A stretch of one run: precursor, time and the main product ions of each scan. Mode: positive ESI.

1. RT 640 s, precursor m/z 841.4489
strong (>30%): 103.0757
medium (5-30%): 89.0611 95.0174 133.0860 147.0473 147.1015 225.0428
weak (<5%): 87.0456 91.0581 104.0792 145.0696 167.0576 189.0969 195.0531 285.0145 299.0667 309.2830 359.0294

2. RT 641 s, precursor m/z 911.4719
strong (>30%): 103.0757
medium (5-30%): 89.0601 91.0577 95.0173 133.0875 147.0472 147.1035 225.0429
weak (<5%): 87.0446 104.0792 117.0927 145.0694 167.0575 191.0749 195.0514 285.0142 299.0664

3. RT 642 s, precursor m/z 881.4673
strong (>30%): 103.0757
medium (5-30%): 89.0602 91.0578 95.0164 104.0791 133.0860 147.0472 147.1034 225.0428 299.0625
weak (<5%): 87.0445 115.0767 117.0926 167.0556 191.0761 195.0532 227.0251 285.0139 359.0351 447.3542

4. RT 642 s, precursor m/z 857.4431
strong (>30%): 103.0757
medium (5-30%): 89.0611 91.0580 95.0164 104.0791 133.0876 147.0490 147.1015 225.0432 299.0628
weak (<5%): 87.0454 167.0567 195.0532

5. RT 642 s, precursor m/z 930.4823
strong (>30%): 103.0757
medium (5-30%): 89.0602 91.0589 104.0803 133.0877 147.0472 147.1035 270.3153
weak (<5%): 87.0454 95.0173 117.0917 167.0576 225.0464 299.0665 359.0339

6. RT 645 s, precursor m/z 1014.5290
strong (>30%): 103.0757
medium (5-30%): 89.0601 95.0174 104.0802 133.0878 147.0494 147.1015 225.0465 270.3162
weak (<5%): 87.0455 91.0586 227.0245 285.0126 299.0670 447.3535

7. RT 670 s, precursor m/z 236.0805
strong (>30%): 155.0702 163.0278 213.9226 236.0803
medium (5-30%): 84.9602 111.0454 113.9653 124.0482 131.9757 155.9772 156.0761 159.0692 169.9329 172.0594 172.9776 173.0834 181.0404 181.0644 183.9122 185.9306 193.0998 201.9226 203.9388 214.0854 214.9272 219.9328 231.9333
weak (<5%): 83.0506 87.0452 89.0608 119.0023 202.9232 217.1091 226.8962 228.9119 229.0768

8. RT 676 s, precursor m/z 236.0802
strong (>30%): 213.9225 236.0802
medium (5-30%): 84.9610 111.0457 113.9654 131.9762 155.0701 163.0300 169.9331 173.0831 183.9147 193.1005 201.9258 203.9383 214.0855 214.9258 219.9329 226.8970 231.9367
weak (<5%): 87.0453 101.0611 155.9759 156.0757 159.0693 181.0402 185.9295 192.0926 231.9125

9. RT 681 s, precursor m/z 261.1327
strong (>30%): 155.0702 237.9079 261.1313
medium (5-30%): 83.0503 84.9603 111.0456 113.9652 114.0931 156.0763 173.0810 206.8879 224.8978 226.8972 255.9225 256.8906
weak (<5%): 89.0608 114.0856 127.0768 129.0558 149.0253 155.9765 159.9709 174.0857 182.8903 197.8364 199.8932 202.1730 208.8851 217.1096 217.9049 227.8966 228.8939 237.8856 251.8887 252.8945 256.8548

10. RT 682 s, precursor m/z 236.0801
strong (>30%): 213.9225
medium (5-30%): 84.9612 113.9655 155.0703 163.0301 169.9329 173.0816 183.9120 185.9279 201.9226 203.9390 214.0890 214.9264 219.9332 226.8970 231.9335 236.0802
weak (<5%): 83.0502 87.0449 101.0607 155.9755 159.0683 181.0639 193.1002

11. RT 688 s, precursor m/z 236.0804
strong (>30%): 213.9224
medium (5-30%): 155.0703 163.0300 169.9328 183.9147 185.9285 193.0996 201.9227 203.9413 214.0850 214.9263 219.9331 231.9329 236.0803
weak (<5%): 84.9610 111.0456 113.9649 173.0831 229.0781

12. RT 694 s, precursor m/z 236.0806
strong (>30%): 213.9225
medium (5-30%): 155.0723 163.0279 169.9328 173.0832 183.9121 185.9277 201.9225 203.9382 214.0857 214.9263 219.9368 231.9329 236.0843
weak (<5%): 111.0459 119.0026 181.0389 181.0644 213.8935

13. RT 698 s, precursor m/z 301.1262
strong (>30%): 301.1260
medium (5-30%): 84.9610 155.0715 251.8896 254.8520 256.8536
weak (<5%): 78.8863 88.0193 91.9263 94.0359 195.8978 213.9102 226.8975 229.0186 236.8797 254.8905 274.9075 277.8350 277.8655 278.9026 289.0561

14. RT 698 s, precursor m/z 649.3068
strong (>30%): 155.0724 217.1071
medium (5-30%): 111.0450 156.0752 173.0838 649.3112
weak (<5%): 90.0675 187.7886 225.1461 389.1899

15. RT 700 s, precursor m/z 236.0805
strong (>30%): 213.9224
medium (5-30%): 155.0702 163.0278 169.9328 183.9119 185.9304 193.0996 201.9225 203.9413 214.0886 214.9262 219.9333 231.9329 236.0842
weak (<5%): 84.9610 111.0457 124.0474 173.0834 181.0404 213.8934

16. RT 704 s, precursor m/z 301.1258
strong (>30%): 301.1256
medium (5-30%): 251.8898 254.8529 256.8528
weak (<5%): 84.9610 101.9910 206.8890 210.2176 213.9077 224.9010 236.8800 277.8692 279.8702 286.2254

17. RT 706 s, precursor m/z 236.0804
strong (>30%): 213.9225 236.0805
medium (5-30%): 111.0458 155.0703 163.0278 169.9328 173.0807 183.9122 185.9275 201.9227 203.9385 214.0889 214.9233 219.9330 231.9328
weak (<5%): 84.9610 101.0608 156.0750 181.0411 193.0994 229.0779

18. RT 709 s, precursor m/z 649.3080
strong (>30%): 155.0703 217.1102
medium (5-30%): 111.0451 173.0704 173.0834 231.0043 286.8425 361.8968 649.3170

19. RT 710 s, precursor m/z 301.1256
strong (>30%): 301.1258
medium (5-30%): 251.8882
weak (<5%): 84.9609 155.0718 178.8949 213.9077 254.8499 277.8689

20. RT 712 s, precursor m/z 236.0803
strong (>30%): 213.9225 236.0805
medium (5-30%): 111.0456 155.0702 163.0277 169.9326 173.0832 183.9149 185.9307 201.9224 203.9382 214.0883 214.9262 219.9330 231.9329
weak (<5%): 84.9610 156.0753 193.1003

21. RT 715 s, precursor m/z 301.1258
strong (>30%): 301.1250
medium (5-30%): 251.8886
weak (<5%): 84.9606 209.8256 254.8524 256.8541 269.8534 278.9005

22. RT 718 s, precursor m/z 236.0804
strong (>30%): 213.9224
medium (5-30%): 155.0700 163.0299 169.9326 183.9121 185.9301 201.9259 203.9382 214.0853 214.9265 219.9364 231.9368 236.0801
weak (<5%): 84.9610 111.0456 159.0690 173.0830 177.0566 193.0991

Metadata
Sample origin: Homo sapiens
Mass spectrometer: Q Exactive
Preparation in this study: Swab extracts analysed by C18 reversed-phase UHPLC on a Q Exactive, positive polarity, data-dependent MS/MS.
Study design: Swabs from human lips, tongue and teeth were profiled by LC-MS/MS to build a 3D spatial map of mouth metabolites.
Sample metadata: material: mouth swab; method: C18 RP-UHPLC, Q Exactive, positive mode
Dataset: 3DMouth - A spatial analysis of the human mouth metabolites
